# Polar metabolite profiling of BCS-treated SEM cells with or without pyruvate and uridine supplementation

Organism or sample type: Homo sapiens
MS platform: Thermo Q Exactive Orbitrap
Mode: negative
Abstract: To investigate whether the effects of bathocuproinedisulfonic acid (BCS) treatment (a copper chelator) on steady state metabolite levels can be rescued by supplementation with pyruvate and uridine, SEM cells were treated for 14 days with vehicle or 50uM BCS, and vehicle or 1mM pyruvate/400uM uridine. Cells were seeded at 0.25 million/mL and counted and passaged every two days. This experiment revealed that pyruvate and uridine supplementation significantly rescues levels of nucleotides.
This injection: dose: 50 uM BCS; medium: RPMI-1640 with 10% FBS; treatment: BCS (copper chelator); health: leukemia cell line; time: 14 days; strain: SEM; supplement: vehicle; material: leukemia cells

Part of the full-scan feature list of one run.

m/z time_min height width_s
163.017 8.12 3.4e5 12
367.069 8.12 2.6e5 6
345.027 8.12 1.8e5 11
162.968 8.12 1.5e5 8
189.021 8.12 1.1e5 12
359.048 8.12 9.4e4 6
163.078 8.12 8.8e4 11
266.002 8.12 7.8e4 12
366.056 8.12 7.5e4 13
421.043 8.12 7.2e4 15
331.053 8.12 6.8e4 9
294.008 8.12 6.2e4 5
373.062 8.14 2.8e5 13
446.990 8.14 1.7e5 8
377.034 8.14 1.7e5 14
376.050 8.14 1.2e5 20
395.044 8.14 1.1e5 12
335.084 8.14 9.7e4 12
117.019 8.15 9.7e5 47
167.021 8.15 3.2e5 9
315.033 8.15 2.3e5 13
199.805 8.15 2.0e5 29
201.051 8.15 1.4e5 11
222.980 8.15 7.5e4 9
374.112 8.15 6.9e4 11
290.056 8.17 6.5e4 9
364.060 8.17 6.3e4 12
336.062 8.17 1.3e6 7
211.001 8.17 8.2e5 10
349.039 8.17 7.5e5 7
365.054 8.17 5.7e5 15
369.013 8.17 4.9e5 6
195.051 8.17 4.2e5 12
195.811 8.17 3.5e5 18
353.036 8.17 2.2e5 12
220.983 8.17 1.9e5 14
394.008 8.17 1.3e5 8
365.013 8.17 9.7e4 8
351.055 8.17 9.0e4 9
535.052 8.17 8.9e4 8
372.079 8.17 8.0e4 3
103.031 8.17 7.6e4 6
269.014 8.17 6.0e4 7
104.007 8.20 6.0e5 10
339.075 8.20 4.9e5 7
329.073 8.20 3.5e5 6
105.008 8.20 1.6e5 12
173.082 8.20 1.4e5 15
378.013 8.20 9.1e4 6
149.045 8.20 8.5e4 14
357.067 8.22 3.7e5 9
338.077 8.22 1.2e5 7
87.009 8.22 1.1e6 10
380.986 8.22 3.4e5 13
299.062 8.22 3.2e5 6
354.068 8.22 1.6e5 4
383.064 8.22 1.6e5 11
181.072 8.22 1.3e5 10
418.995 8.22 1.1e5 7
293.068 8.22 9.5e4 7
325.058 8.22 8.7e4 6
343.033 8.22 6.2e4 6
308.067 8.24 1.2e6 7
263.058 8.24 4.2e5 9
341.018 8.24 3.0e5 8
431.057 8.24 9.1e4 4
507.010 8.24 7.1e4 6
75.009 8.25 1.1e6 7
257.981 8.25 9.2e5 3
397.964 8.25 2.9e5 12
271.066 8.25 1.8e5 3
86.025 8.25 1.5e5 6
185.986 8.25 1.4e5 56
369.067 8.25 1.1e5 5
326.073 8.25 9.3e4 9
323.998 8.25 7.0e4 4
589.030 8.27 8.9e4 9
513.074 8.27 6.6e4 4
112.988 8.27 1.3e6 18
117.019 8.27 1.3e6 26
115.003 8.27 7.4e5 6
177.040 8.27 5.0e5 13
313.023 8.27 2.0e5 6
152.996 8.27 2.0e5 19
94.925 8.27 1.8e5 6
342.980 8.27 1.5e5 10
325.095 8.27 1.4e5 6
145.051 8.27 1.4e5 63
563.042 8.27 1.2e5 9
534.022 8.27 1.1e5 4
638.998 8.27 9.3e4 7
476.026 8.27 8.0e4 6
660.979 8.27 7.7e4 7
315.057 8.27 7.5e4 7
512.041 8.27 7.1e4 6
551.982 8.27 6.7e4 4
135.945 8.27 6.1e4 6
567.049 8.29 3.4e5 6
343.051 8.29 2.0e5 9
277.056 8.29 1.4e5 18
291.008 8.29 8.9e4 10
664.986 8.29 7.8e4 9
491.093 8.29 7.1e4 6
353.053 8.30 1.2e6 7
213.981 8.30 6.7e5 62
334.058 8.30 6.0e5 6
244.023 8.30 4.6e5 12
124.988 8.30 4.3e5 13
239.003 8.30 3.6e5 4
352.070 8.30 3.4e5 6
808.122 8.30 2.8e5 10
185.969 8.30 2.7e5 9
352.056 8.30 2.6e5 9
350.054 8.30 2.6e5 7
241.012 8.30 2.0e5 24
229.958 8.30 1.8e5 7
318.064 8.30 1.6e5 7
198.986 8.30 1.5e5 10
349.058 8.30 1.4e5 7
243.009 8.30 1.4e5 5
437.070 8.30 1.4e5 7
513.024 8.30 1.3e5 9
319.994 8.30 1.3e5 9
322.046 8.30 1.3e5 6
333.062 8.30 1.2e5 9
389.066 8.30 1.1e5 6
305.051 8.30 1.0e5 6
643.005 8.30 9.8e4 7
277.943 8.30 9.0e4 6
373.022 8.30 8.8e4 3
449.074 8.30 8.4e4 9
487.993 8.30 8.2e4 7
316.036 8.30 7.3e4 10
248.054 8.30 7.0e4 12
509.016 8.30 6.6e4 9
238.007 8.30 6.5e4 4
249.042 8.30 6.3e4 4
364.991 8.32 9.6e5 4
380.066 8.32 6.5e5 3
257.981 8.32 3.6e5 3
362.054 8.32 2.8e5 9
275.013 8.32 1.5e5 6
586.992 8.32 1.4e5 9
641.017 8.32 1.3e5 6
273.073 8.32 6.1e4 7
281.051 8.32 9.3e5 4
323.043 8.32 3.6e5 7
217.048 8.32 1.7e5 10
133.014 8.32 1.4e5 9
305.032 8.32 1.3e5 4
171.030 8.32 1.2e5 7
303.002 8.32 9.4e4 7
403.556 8.32 8.7e4 13
330.047 8.32 8.4e4 4
247.004 8.32 8.4e4 7
338.973 8.32 8.2e4 10
458.068 8.32 8.1e4 7
356.999 8.32 6.8e4 7
249.025 8.34 1.0e6 19
289.037 8.34 5.5e5 7
227.015 8.34 1.6e5 17
88.040 8.35 9.9e5 17
228.009 8.35 7.4e5 24
92.928 8.35 4.4e5 9
94.925 8.35 3.4e5 6
118.051 8.35 3.3e5 13
179.056 8.35 3.2e5 10
294.994 8.35 1.1e5 9
335.026 8.35 1.0e5 7
319.048 8.35 9.9e4 7
466.011 8.35 8.4e4 6
329.152 8.35 7.0e4 7
294.009 8.35 6.7e4 6
105.019 8.37 1.2e6 35
182.988 8.37 1.2e6 9
196.986 8.37 8.1e5 9
160.025 8.37 5.7e5 14
319.030 8.37 4.7e5 9
198.983 8.37 4.1e5 6
124.988 8.37 3.1e5 6
222.991 8.37 3.0e5 4
178.975 8.37 2.7e5 9
245.007 8.37 2.5e5 8
382.063 8.37 2.2e5 18
183.006 8.37 2.0e5 10
214.012 8.37 1.8e5 7
148.994 8.37 1.6e5 15
288.041 8.37 1.5e5 8
178.992 8.37 1.4e5 39
219.051 8.37 1.3e5 15
250.028 8.37 1.2e5 9
86.001 8.37 1.2e5 6
310.998 8.37 1.2e5 6
100.040 8.37 1.2e5 18
333.028 8.37 1.1e5 4
372.051 8.37 7.9e4 3
325.041 8.37 7.0e4 4
273.025 8.37 6.9e4 6
405.006 8.37 6.8e4 3
593.957 8.37 6.5e4 3
345.027 8.39 7.8e5 8
390.036 8.40 1.1e6 8
344.030 8.40 2.6e5 7
193.024 8.40 2.5e5 12
246.057 8.40 2.2e5 18
336.057 8.40 1.9e5 9
375.998 8.40 1.6e5 3
305.015 8.40 1.5e5 9
403.061 8.40 1.3e5 14
114.019 8.40 1.3e5 39
404.044 8.40 9.6e4 12
320.063 8.40 9.3e4 9
381.084 8.40 9.3e4 7
346.059 8.40 9.1e4 9
398.058 8.40 8.3e4 7
558.029 8.40 7.3e4 4
296.015 8.40 6.5e4 9
357.031 8.40 6.4e4 10
275.040 8.42 9.1e4 11
88.004 8.42 1.2e6 18
390.048 8.42 7.3e5 8
371.047 8.42 3.6e5 9
351.038 8.42 3.0e5 13
361.022 8.42 2.2e5 8
389.052 8.42 1.7e5 9
367.052 8.42 1.1e5 5
217.016 8.42 7.5e4 15
230.986 8.42 6.3e4 5
320.034 8.42 6.0e4 9
360.038 8.42 5.9e4 5
379.033 8.44 9.7e5 8
158.993 8.45 3.1e5 13
408.046 8.45 3.0e5 14
378.036 8.45 2.6e5 8
374.053 8.45 2.5e5 6
397.043 8.45 1.6e5 11
247.994 8.45 1.5e5 9
200.020 8.45 1.3e5 29
373.058 8.45 9.6e4 6
350.041 8.45 8.4e4 6
358.015 8.45 8.0e4 8
407.027 8.45 6.9e4 9
396.059 8.45 6.6e4 6
297.153 8.45 6.2e4 5
358.039 8.45 6.1e4 9
409.043 8.47 1.1e6 17
406.043 8.47 2.8e5 17
407.063 8.47 1.9e5 22
437.030 8.47 6.5e4 11
154.014 8.47 3.8e5 44
138.015 8.47 1.0e5 12
424.054 8.47 8.3e4 18
366.068 8.47 8.2e4 15
423.005 8.47 6.5e4 11
244.046 8.47 6.4e4 15
419.988 8.47 6.4e4 21
394.043 8.47 6.1e4 9
215.032 8.50 1.4e5 20
116.035 8.50 1.2e5 32
390.982 8.50 9.1e4 14
118.041 8.50 6.4e4 6
112.988 8.52 7.3e5 6
664.119 8.52 5.8e5 9
134.046 8.52 1.3e5 11
578.948 8.52 1.3e5 14
246.023 8.52 1.1e5 33
136.004 8.52 9.4e4 11
372.971 8.52 9.4e4 16
405.047 8.52 9.2e4 12
173.082 8.52 9.0e4 30
399.041 8.52 8.6e4 9
103.040 8.52 7.2e4 6
257.981 8.55 1.1e6 4
304.067 8.55 2.7e5 15
427.053 8.55 2.1e5 17
562.953 8.55 1.4e5 11
350.976 8.55 1.2e5 3
305.051 8.55 1.0e5 11
348.057 8.55 9.4e4 17
546.957 8.55 8.9e4 11
625.951 8.55 8.0e4 5
177.092 8.55 7.2e4 14
142.014 8.55 6.8e4 14
280.972 8.55 6.2e4 9
166.054 8.57 2.4e5 30
141.980 8.57 1.8e5 12
426.070 8.57 1.4e5 21
249.149 8.57 1.1e5 30
197.977 8.57 1.1e5 9
290.088 8.57 1.0e5 9
231.051 8.57 9.4e4 8
185.118 8.57 8.3e4 18
86.025 8.57 7.1e4 8
135.945 8.57 6.6e4 29
141.092 8.57 6.4e4 6
270.011 8.57 5.9e4 9
124.022 8.60 2.1e5 33
145.050 8.60 1.6e5 35
199.991 8.60 1.3e5 29
187.097 8.60 1.2e5 29
198.986 8.60 1.1e5 29
185.082 8.60 1.1e5 30
353.993 8.60 7.6e4 9
127.076 8.60 7.3e4 14
146.025 8.60 6.5e4 9
425.073 8.60 6.3e4 11
197.995 8.63 1.3e5 12
96.977 8.63 1.2e5 32
158.127 8.63 1.1e5 29
506.980 8.63 9.5e4 12
423.058 8.63 8.0e4 24
405.028 8.63 7.9e4 32
135.045 8.63 7.0e4 14
327.057 8.63 6.7e4 13
242.176 8.63 6.3e4 30
152.980 8.63 6.2e4 15
80.965 8.65 5.4e5 32
155.000 8.65 3.8e5 35
199.170 8.65 3.7e5 30
129.092 8.65 2.6e5 30
227.201 8.65 1.6e5 32
201.052 8.65 1.3e5 9
500.125 8.65 1.2e5 13
143.035 8.65 1.2e5 26
254.015 8.65 1.1e5 23
241.217 8.65 9.4e4 30
74.025 8.65 8.3e4 26
200.986 8.65 7.8e4 27
166.999 8.65 5.9e4 6
109.040 8.65 5.9e4 8
423.039 8.67 7.5e4 29
123.999 8.68 4.8e5 38
115.040 8.68 2.4e5 32
123.015 8.68 1.7e5 32
564.952 8.68 1.6e5 15
323.062 8.68 1.6e5 20
151.004 8.68 1.6e5 11
215.056 8.68 1.4e5 12
237.124 8.68 1.4e5 28
371.019 8.68 1.3e5 14
561.970 8.68 1.2e5 9
108.004 8.68 1.2e5 30
229.986 8.68 1.2e5 5
185.986 8.68 1.1e5 30
197.977 8.68 1.1e5 12
110.991 8.68 1.1e5 29
233.066 8.68 9.5e4 12
163.061 8.68 9.3e4 26
155.035 8.68 8.2e4 15
162.041 8.68 8.1e4 29
129.030 8.68 7.9e4 27
379.015 8.68 6.7e4 8
81.046 8.68 6.7e4 12
237.061 8.68 5.9e4 9
257.981 8.70 1.2e6 3
306.985 8.70 1.2e6 3
364.991 8.70 5.6e5 5
260.992 8.70 9.0e4 5
295.885 8.70 7.9e4 23
416.946 8.70 6.8e4 3
276.987 8.70 6.1e4 12
586.992 8.70 6.0e4 3
112.988 8.70 9.7e5 14
118.051 8.70 9.3e5 12
123.061 8.70 4.7e5 11
138.986 8.70 2.0e5 21
211.001 8.70 1.8e5 12
197.996 8.70 1.2e5 17
413.075 8.70 1.2e5 13
387.078 8.70 1.2e5 11
274.000 8.70 7.2e4 5
86.025 8.70 6.8e4 16
131.071 8.70 6.6e4 24
297.883 8.70 6.3e4 18
308.099 8.72 1.0e6 14
563.949 8.73 5.6e5 14
337.058 8.73 3.8e5 11
395.064 8.73 3.1e5 14
87.045 8.73 2.9e5 33
129.056 8.73 1.8e5 32
157.087 8.73 1.5e5 30
74.991 8.73 1.4e5 30
171.066 8.73 1.4e5 32
125.024 8.73 1.2e5 21
114.056 8.73 1.0e5 27
201.981 8.73 1.0e5 27
137.036 8.73 9.9e4 29
336.062 8.73 9.7e4 8
281.470 8.73 9.2e4 8
565.946 8.73 9.2e4 12
137.024 8.73 9.1e4 32
173.045 8.73 7.2e4 24
363.073 8.73 6.7e4 13
369.085 8.75 9.4e5 8
309.063 8.75 1.9e5 11
383.064 8.75 1.3e6 13
143.108 8.75 6.9e5 36
115.076 8.75 6.1e5 35
382.080 8.75 4.5e5 13
382.066 8.75 3.5e5 17
